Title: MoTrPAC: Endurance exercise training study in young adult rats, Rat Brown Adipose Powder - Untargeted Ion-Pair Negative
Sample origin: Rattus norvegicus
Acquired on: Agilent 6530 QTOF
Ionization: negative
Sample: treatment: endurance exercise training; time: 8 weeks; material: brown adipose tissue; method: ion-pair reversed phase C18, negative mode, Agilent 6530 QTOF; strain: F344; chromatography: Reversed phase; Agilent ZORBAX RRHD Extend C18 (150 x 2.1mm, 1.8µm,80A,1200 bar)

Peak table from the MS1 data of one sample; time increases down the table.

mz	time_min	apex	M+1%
679.248	15.20	4.3e3	-
679.111	15.20	4.1e3	-
764.088	15.20	3.7e3	-
231.944	15.20	3.6e3	-
996.741	15.20	3.3e3	-
911.765	15.20	3.1e3	-
764.225	15.20	2.6e3	-
438.269	15.22	1.1e4	36
502.294	15.22	6.1e3	29
316.921	15.22	3.6e3	-
801.529	15.22	3.1e3	-
568.321	15.22	2.3e3	-
801.233	15.23	9.9e3	32
425.257	15.23	9.7e3	24
458.349	15.23	8.5e3	31
886.212	15.23	8.2e3	24
461.323	15.23	7.3e3	40
549.319	15.23	6.7e3	36
923.652	15.23	6.0e3	-
971.188	15.23	5.6e3	-
543.326	15.23	5.1e3	-
1056.165	15.23	4.7e3	-
161.093	15.23	4.5e3	-
570.324	15.23	4.5e3	38
205.083	15.23	4.3e3	-
692.314	15.23	4.0e3	40
1141.141	15.23	3.8e3	-
1030.613	15.23	3.4e3	45
398.328	15.23	3.1e3	-
719.275	15.23	2.4e3	-
926.670	15.23	2.4e3	-
787.514	15.23	2.3e3	-
804.252	15.23	2.3e3	-
604.362	15.25	1.1e4	-
668.313	15.25	1.0e4	33
687.383	15.25	8.3e3	41
563.271	15.25	7.9e3	31
382.256	15.25	6.9e3	24
753.291	15.25	6.3e3	40
460.283	15.25	5.5e3	33
838.270	15.25	5.3e3	-
648.248	15.25	4.4e3	-
733.227	15.25	4.4e3	-
713.353	15.25	4.1e3	-
684.409	15.25	3.8e3	36
673.367	15.25	3.2e3	36
923.246	15.25	3.1e3	-
383.220	15.25	3.1e3	-
1008.225	15.25	2.5e3	-
940.621	15.25	2.3e3	-
481.330	15.27	6.6e3	-
469.284	15.27	5.7e3	-
792.186	15.27	4.0e3	-
914.606	15.27	3.2e3	-
1126.609	15.27	2.3e3	-
526.458	15.27	2.2e3	-
946.349	15.27	2.2e3	-
622.235	15.28	8.7e3	22
1078.668	15.28	8.0e3	65
528.313	15.28	7.8e3	33
1019.649	15.28	7.8e3	61
707.210	15.28	4.5e3	-
1117.567	15.28	4.5e3	45
513.310	15.28	3.8e3	-
1041.635	15.28	3.3e3	60
1163.647	15.28	2.6e3	-
521.309	15.28	2.2e3	-
1032.588	15.30	1.0e4	56
534.282	15.30	7.6e3	-
359.221	15.30	3.8e3	-
528.474	15.30	3.6e3	-
820.515	15.30	3.5e3	63
362.196	15.30	3.3e3	-
515.276	15.30	3.0e3	-
385.271	15.30	2.7e3	-
792.484	15.30	2.4e3	-
540.333	15.32	8.8e3	32
1134.657	15.32	7.6e3	55
1131.681	15.32	4.4e3	49
806.501	15.32	4.4e3	-
382.294	15.32	4.0e3	-
718.353	15.32	3.1e3	-
309.205	15.33	1.1e4	20
807.507	15.33	4.4e3	33
904.568	15.33	3.8e3	76
721.327	15.33	3.7e3	-
455.411	15.33	2.7e3	-
472.233	15.35	1.2e4	31
1045.667	15.35	9.5e3	67
950.387	15.35	9.2e3	44
143.992	15.35	5.3e3	-
724.302	15.35	3.3e3	40
353.218	15.35	3.1e3	34
502.375	15.35	2.7e3	-
572.318	15.37	1.1e4	28
351.221	15.37	1.0e4	-
982.209	15.37	7.9e3	33
484.365	15.37	6.5e3	37
1067.186	15.37	4.8e3	-
569.346	15.37	4.2e3	-
381.247	15.37	3.9e3	-
1094.651	15.37	3.7e3	49
568.349	15.37	3.7e3	-
1067.650	15.37	3.2e3	60
608.357	15.37	3.1e3	-
1026.320	15.37	2.8e3	49
405.223	15.37	2.6e3	-
1152.629	15.37	2.6e3	62
494.214	15.37	2.5e3	-
684.298	15.38	6.2e3	-
487.341	15.38	4.2e3	30
413.292	15.38	3.7e3	-
1152.164	15.38	3.4e3	29
742.272	15.38	3.1e3	-
1058.604	15.40	1.1e4	46
1143.579	15.40	5.5e3	48
988.161	15.40	3.6e3	35
645.278	15.40	2.7e3	-
363.222	15.40	2.5e3	-
547.323	15.40	2.3e3	-
966.640	15.40	2.2e3	-
602.344	15.40	2.2e3	-
957.595	15.42	1.1e4	57
818.204	15.42	8.2e3	23
1084.618	15.42	7.0e3	62
559.374	15.42	5.7e3	-
541.291	15.42	5.0e3	40
979.577	15.42	4.0e3	78
1073.136	15.42	2.8e3	-
613.287	15.42	2.7e3	-
1104.683	15.43	7.2e3	73
665.340	15.43	6.5e3	39
662.366	15.43	6.4e3	39
903.181	15.43	5.4e3	24
1163.645	15.43	5.2e3	76
1169.594	15.43	4.9e3	46
622.372	15.43	2.7e3	-
729.386	15.45	9.9e3	43
923.247	15.45	9.1e3	40
633.353	15.45	5.3e3	37
1189.662	15.45	4.5e3	52
435.253	15.45	4.4e3	-
1093.202	15.45	4.0e3	44
774.565	15.45	3.7e3	-
748.550	15.45	3.1e3	-
498.248	15.45	3.0e3	-
506.327	15.45	2.9e3	50
630.377	15.45	2.8e3	33
395.248	15.46	9.5e3	19
1008.225	15.46	7.1e3	37
338.196	15.46	6.9e3	-
335.221	15.46	6.8e3	24
1178.180	15.46	3.3e3	35
1052.336	15.46	3.1e3	72
457.401	15.46	2.6e3	-
656.832	15.48	6.7e3	-
822.568	15.48	5.9e3	-
848.582	15.48	5.7e3	65
741.809	15.48	4.8e3	-
826.788	15.48	4.6e3	-
911.765	15.48	3.3e3	-
821.438	15.48	3.3e3	-
572.328	15.48	3.3e3	-
1081.718	15.48	2.5e3	-
511.305	15.50	8.6e3	-
655.473	15.50	4.0e3	57
677.453	15.50	3.4e3	-
413.292	15.50	3.2e3	-
1094.653	15.51	9.9e3	55
439.275	15.51	7.6e3	34
1120.667	15.51	5.5e3	63
1179.631	15.51	4.1e3	50
1109.186	15.53	8.9e3	43
766.301	15.53	4.8e3	29
763.328	15.53	3.6e3	44
640.347	15.53	2.5e3	-
241.218	15.55	1.1e4	19
483.300	15.55	5.9e3	-
1058.592	15.55	4.4e3	52
518.287	15.55	3.5e3	-
576.363	15.55	2.4e3	-
529.433	15.55	2.2e3	38
1024.208	15.56	1.2e4	43
521.262	15.56	1.1e4	26
606.239	15.56	6.3e3	41
1194.163	15.56	5.8e3	-
925.541	15.56	5.5e3	-
743.447	15.56	4.6e3	50
527.328	15.56	4.4e3	-
740.470	15.56	2.2e3	47
798.564	15.58	5.6e3	59
691.216	15.58	4.9e3	32
776.194	15.58	3.8e3	-
861.170	15.58	3.1e3	-
711.282	15.58	3.0e3	-
824.589	15.58	2.8e3	59
487.140	15.58	2.6e3	-
946.149	15.58	2.4e3	-
504.310	15.58	2.3e3	-
538.351	15.60	8.7e3	31
470.214	15.60	6.3e3	30
467.239	15.60	5.8e3	25
485.144	15.60	5.5e3	-
708.397	15.60	3.9e3	46
782.569	15.60	3.4e3	-
482.169	15.60	2.5e3	-
982.209	15.60	2.4e3	-
796.259	15.60	2.3e3	-
466.294	15.61	7.8e3	33
609.351	15.61	7.6e3	38
737.488	15.61	4.4e3	35
358.296	15.61	2.8e3	-
626.307	15.61	2.5e3	-
520.314	15.61	2.4e3	-
475.247	15.63	9.9e3	24
631.260	15.63	6.9e3	-
716.238	15.63	6.2e3	-
594.343	15.63	5.3e3	-
801.216	15.63	3.9e3	-
971.171	15.63	3.0e3	85
886.193	15.63	2.9e3	-
812.584	15.63	2.8e3	-
606.377	15.63	2.7e3	49
546.286	15.63	2.7e3	-
650.370	15.63	2.5e3	54
730.179	15.63	2.4e3	-
605.456	15.65	4.9e3	-
560.224	15.65	3.9e3	-
741.292	15.65	3.7e3	48
699.385	15.65	3.5e3	31
645.202	15.65	3.3e3	-
822.609	15.65	2.5e3	-
766.236	15.65	2.2e3	-
547.278	15.66	8.6e3	28
826.270	15.66	7.7e3	29
656.315	15.66	7.6e3	38
788.584	15.66	7.1e3	55
632.257	15.66	6.3e3	23
717.234	15.66	6.3e3	32
596.281	15.66	6.1e3	-
911.248	15.66	5.1e3	51
802.212	15.66	4.8e3	33
887.189	15.66	3.3e3	33
996.223	15.66	3.2e3	47
774.566	15.66	3.2e3	57
1081.203	15.66	3.1e3	40
381.262	15.66	3.1e3	-
1166.182	15.66	2.3e3	58
241.218	15.68	1.2e4	17
446.214	15.68	1.1e4	26
680.297	15.68	7.4e3	51
443.240	15.68	7.1e3	29
384.237	15.68	6.6e3	-
449.189	15.68	5.7e3	-
663.458	15.68	5.5e3	55
666.433	15.68	5.2e3	42
765.275	15.68	4.0e3	52
609.527	15.68	3.7e3	46
850.251	15.68	3.7e3	-
883.677	15.68	3.2e3	-
935.229	15.68	2.9e3	-
528.217	15.68	2.8e3	-
601.482	15.68	2.6e3	-
531.192	15.68	2.2e3	-
461.145	15.70	7.1e3	25
567.344	15.70	3.1e3	-
868.064	15.70	2.5e3	-
741.809	15.71	1.2e4	-
826.787	15.71	1.1e4	-
996.742	15.71	7.7e3	-
1166.696	15.71	5.8e3	-
316.922	15.71	5.4e3	-
416.284	15.71	5.1e3	-
665.096	15.71	2.6e3	-
651.078	15.71	2.5e3	-
458.170	15.71	2.2e3	-
401.899	15.73	1.0e4	-
1081.718	15.73	6.5e3	-
953.042	15.73	2.6e3	-
566.102	15.73	2.4e3	-
1122.996	15.73	2.2e3	-
650.265	15.75	4.6e3	31
626.348	15.75	3.4e3	-
820.220	15.75	3.1e3	-
387.286	15.75	2.8e3	-
802.597	15.75	2.4e3	52
798.275	15.75	2.4e3	-
905.198	15.75	2.4e3	-
414.226	15.76	1.1e4	28
411.252	15.76	1.1e4	34
565.288	15.76	7.9e3	26
540.367	15.76	7.6e3	34
852.613	15.76	7.4e3	70
805.440	15.76	6.3e3	57
735.242	15.76	4.2e3	31
384.311	15.76	3.5e3	-
496.229	15.76	2.4e3	-
1180.195	15.78	9.8e3	33
667.356	15.78	8.1e3	38
1003.674	15.78	3.1e3	53
706.313	15.78	2.7e3	33
848.547	15.78	2.6e3	-
1193.693	15.80	1.1e4	50
664.382	15.80	8.0e3	34
409.265	15.80	3.4e3	-
834.533	15.80	3.3e3	34
1051.517	15.80	2.7e3	52
508.340	15.80	2.6e3	-
1095.218	15.81	1.2e4	38
267.233	15.81	1.2e4	22
415.308	15.81	4.7e3	38
495.301	15.81	2.2e3	-
231.944	15.83	4.9e3	-
974.384	15.85	6.7e3	51
544.281	15.85	4.1e3	-
1059.362	15.85	3.7e3	54
569.359	15.86	8.9e3	31
602.349	15.86	7.7e3	-
610.373	15.86	7.6e3	60
566.381	15.86	3.8e3	-
596.356	15.86	3.7e3	-
911.764	15.88	8.9e3	-
809.600	15.88	6.6e3	-
414.226	15.88	5.5e3	-
701.401	15.88	2.8e3	-
695.349	15.88	2.4e3	54
715.415	15.90	9.4e3	47
755.446	15.90	5.1e3	35
494.300	15.90	5.1e3	-
800.394	15.90	3.6e3	31
877.499	15.90	2.6e3	56
692.447	15.90	2.4e3	-
481.123	15.90	2.4e3	-
914.242	15.91	7.2e3	-
250.145	15.91	4.8e3	-
1084.197	15.91	4.8e3	-
1169.174	15.91	4.4e3	-
1054.349	15.91	4.1e3	65
712.440	15.91	3.4e3	40
450.299	15.91	3.0e3	-
403.288	15.91	2.9e3	25
821.450	15.91	2.7e3	47
744.287	15.93	1.2e4	37
829.266	15.93	9.2e3	36
390.226	15.93	8.7e3	-
387.251	15.93	7.7e3	27
999.221	15.93	6.2e3	-
489.356	15.93	4.9e3	49
1075.152	15.93	4.3e3	-
571.355	15.93	4.1e3	-
491.324	15.93	2.5e3	-
979.715	15.93	2.3e3	-
820.220	15.95	1.1e4	-
486.380	15.95	9.0e3	37
905.198	15.95	7.9e3	-
970.670	15.95	7.6e3	61
990.173	15.95	6.0e3	-
983.607	15.95	4.4e3	49
161.093	15.95	3.8e3	-
426.360	15.95	3.8e3	-
205.083	15.95	2.9e3	-
593.478	15.95	2.4e3	55
1182.670	15.95	2.4e3	64
961.627	15.96	8.8e3	48
1173.627	15.96	7.8e3	48
1075.714	15.96	7.4e3	64
543.306	15.96	7.1e3	-
828.612	15.96	6.7e3	58
1097.697	15.96	3.0e3	60
647.292	15.96	2.3e3	54
437.268	15.98	7.0e3	37
835.548	15.98	5.2e3	53
415.309	16.00	6.5e3	-
1187.744	16.00	5.3e3	74
752.334	16.00	4.9e3	42
500.263	16.00	4.4e3	-
1190.719	16.01	9.8e3	71
143.992	16.01	6.1e3	-
749.358	16.01	5.9e3	32
558.332	16.01	5.5e3	37
746.384	16.01	4.1e3	41
610.407	16.01	4.0e3	47
355.265	16.03	1.2e4	30
834.532	16.03	4.3e3	-
848.548	16.03	2.8e3	-
878.629	16.03	2.7e3	69
506.325	16.06	6.8e3	44
948.551	16.06	2.5e3	52
434.170	16.06	2.4e3	-
863.575	16.08	1.1e4	49
419.241	16.08	1.0e4	21
615.458	16.08	6.9e3	34
437.145	16.08	5.7e3	-
494.303	16.08	4.7e3	-
1056.817	16.08	3.4e3	59
811.678	16.08	2.9e3	-
504.217	16.08	2.5e3	-
945.578	16.08	2.5e3	66
422.214	16.10	9.9e3	21
425.189	16.10	4.6e3	20
